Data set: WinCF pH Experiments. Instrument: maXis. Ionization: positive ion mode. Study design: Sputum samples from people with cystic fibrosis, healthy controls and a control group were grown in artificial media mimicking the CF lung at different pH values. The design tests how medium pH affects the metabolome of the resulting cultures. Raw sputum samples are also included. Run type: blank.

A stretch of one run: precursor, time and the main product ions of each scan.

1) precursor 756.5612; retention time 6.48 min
m/z | Intensity
--- | ---
484.9311 | 14
436.8817 | 12
432.9641 | 14
414.2639 | 12
382.7973 | 13
264.2636 | 14
255.1057 | 14
184.0724 | 100
140.0757 | 16
62.0851 | 14

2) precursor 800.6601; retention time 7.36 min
m/z | Intensity
--- | ---
620.6019 | 7
602.5849 | 8
590.5826 | 4
319.2265 | 5
265.2661 | 6
264.2674 | 13
252.2750 | 6
185.0768 | 9
184.0717 | 100
86.0935 | 4

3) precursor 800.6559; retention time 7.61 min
m/z | Intensity
--- | ---
783.6360 | 4
621.5974 | 5
603.5881 | 6
602.5805 | 6
265.2761 | 5
264.2668 | 16
185.0746 | 10
184.0731 | 100
184.0191 | 4
86.0957 | 4

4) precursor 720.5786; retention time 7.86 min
m/z | Intensity
--- | ---
720.5853 | 5
578.5183 | 7
577.5165 | 27
436.3038 | 5
349.2388 | 5
265.2487 | 6
204.0883 | 11
185.0765 | 12
184.0733 | 100
123.1139 | 6

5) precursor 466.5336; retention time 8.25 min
m/z | Intensity
--- | ---
466.5323 | 100
264.1150 | 12
259.1826 | 12
219.0490 | 14
150.0435 | 16
140.0027 | 13
125.0716 | 15
119.0848 | 12
85.1026 | 19
84.0532 | 13

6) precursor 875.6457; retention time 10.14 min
m/z | Intensity
--- | ---
759.5637 | 20
758.5645 | 42
712.6734 | 13
578.5155 | 12
577.5241 | 16
575.4999 | 14
322.0135 | 16
283.9976 | 19
228.2131 | 12
184.0717 | 100

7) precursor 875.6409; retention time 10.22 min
m/z | Intensity
--- | ---
760.5827 | 18
759.6186 | 17
758.5674 | 36
575.4960 | 15
522.6051 | 13
430.1106 | 12
283.9994 | 19
268.0044 | 17
185.0812 | 12
184.0718 | 100

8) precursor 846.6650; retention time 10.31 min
m/z | Intensity
--- | ---
844.5240 | 7
787.6022 | 10
785.5919 | 7
784.5900 | 10
759.5785 | 9
758.5605 | 12
703.6886 | 10
494.5872 | 7
185.0732 | 10
184.0728 | 100

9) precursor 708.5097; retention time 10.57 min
m/z | Intensity
--- | ---
664.4554 | 16
663.4542 | 25
607.3931 | 43
565.5508 | 10
552.3309 | 8
551.3315 | 27
496.2719 | 8
495.2626 | 22
185.0795 | 17
184.0723 | 100

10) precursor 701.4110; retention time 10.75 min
m/z | Intensity
--- | ---
701.4047 | 52
699.5983 | 13
607.3932 | 10
606.5846 | 11
605.5471 | 15
529.4696 | 10
337.2721 | 10
184.0739 | 100
166.0961 | 12
155.0101 | 12

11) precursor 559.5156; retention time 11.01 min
m/z | Intensity
--- | ---
559.5176 | 100
557.5772 | 29
557.5334 | 14
557.4779 | 15
557.4412 | 17
556.5444 | 15
538.5319 | 15
511.4254 | 14
311.2950 | 15
179.1815 | 18

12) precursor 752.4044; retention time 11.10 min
m/z | Intensity
--- | ---
713.3809 | 15
712.3849 | 23
711.3773 | 30
710.3812 | 40
709.3785 | 53
573.4817 | 8
388.3753 | 8
387.2838 | 8
185.0798 | 7
184.0723 | 100

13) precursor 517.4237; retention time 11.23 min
m/z | Intensity
--- | ---
517.4289 | 100
515.5472 | 53
515.4340 | 54
514.5345 | 61
514.4492 | 51
268.3026 | 50
229.1636 | 47
218.7466 | 55
177.1652 | 57
139.0708 | 50

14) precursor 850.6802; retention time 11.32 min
m/z | Intensity
--- | ---
850.6744 | 100
794.5948 | 22
790.5939 | 17
599.4943 | 15
498.6547 | 17
442.3131 | 18
375.0938 | 14
246.8275 | 17
184.0736 | 18
131.0894 | 15

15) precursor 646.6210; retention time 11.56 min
m/z | Intensity
--- | ---
646.6251 | 26
643.5947 | 9
643.5311 | 11
632.6370 | 18
614.6203 | 9
282.2861 | 11
264.2679 | 100
252.2723 | 17
166.1549 | 9
124.0889 | 10

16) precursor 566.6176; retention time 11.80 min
m/z | Intensity
--- | ---
566.6244 | 15
564.6086 | 84
523.5600 | 13
522.5577 | 20
520.5875 | 12
284.2912 | 18
282.3119 | 19
282.2828 | 22
265.2715 | 25
264.2678 | 100

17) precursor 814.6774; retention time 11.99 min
m/z | Intensity
--- | ---
796.6591 | 9
635.6143 | 10
634.6114 | 9
617.5982 | 20
616.6003 | 19
370.3713 | 8
284.2892 | 6
265.2686 | 9
264.2678 | 32
184.0729 | 100

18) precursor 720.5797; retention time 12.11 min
m/z | Intensity
--- | ---
720.5858 | 14
718.8185 | 21
578.5234 | 9
577.5187 | 19
536.6828 | 9
536.5861 | 11
494.5290 | 10
482.5420 | 10
185.0753 | 14
184.0730 | 100

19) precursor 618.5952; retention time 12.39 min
m/z | Intensity
--- | ---
618.5883 | 100
616.5565 | 25
601.5292 | 20
335.2437 | 17
282.2833 | 22
264.2686 | 22
147.1139 | 18
139.0829 | 18
110.1042 | 18
101.0687 | 29

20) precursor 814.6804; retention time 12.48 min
m/z | Intensity
--- | ---
796.6668 | 10
757.4954 | 6
634.6103 | 7
617.6094 | 11
616.6037 | 12
370.3539 | 10
265.2819 | 12
264.2704 | 22
185.0755 | 9
184.0727 | 100

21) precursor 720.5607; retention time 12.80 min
m/z | Intensity
--- | ---
578.5159 | 10
577.5156 | 15
545.5010 | 9
509.5476 | 9
508.5408 | 11
494.5621 | 10
213.1112 | 9
185.0777 | 9
184.0736 | 100
97.0987 | 15

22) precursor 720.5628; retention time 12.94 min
m/z | Intensity
--- | ---
718.8150 | 19
718.6527 | 19
605.5756 | 19
579.5222 | 21
577.5209 | 34
544.3608 | 17
384.3437 | 16
265.2507 | 21
184.0739 | 100
138.0810 | 19

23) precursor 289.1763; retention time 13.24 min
m/z | Intensity
--- | ---
190.0970 | 19
189.1154 | 18
177.1299 | 23
167.1020 | 19
166.0982 | 26
149.0888 | 13
148.0857 | 54
147.0822 | 14
124.0863 | 100
118.0843 | 16

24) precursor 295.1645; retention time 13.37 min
m/z | Intensity
--- | ---
261.9739 | 17
237.1048 | 15
224.0311 | 16
214.1156 | 40
213.1130 | 100
210.1050 | 18
173.0912 | 14
138.0618 | 16
136.8894 | 20
121.0996 | 14
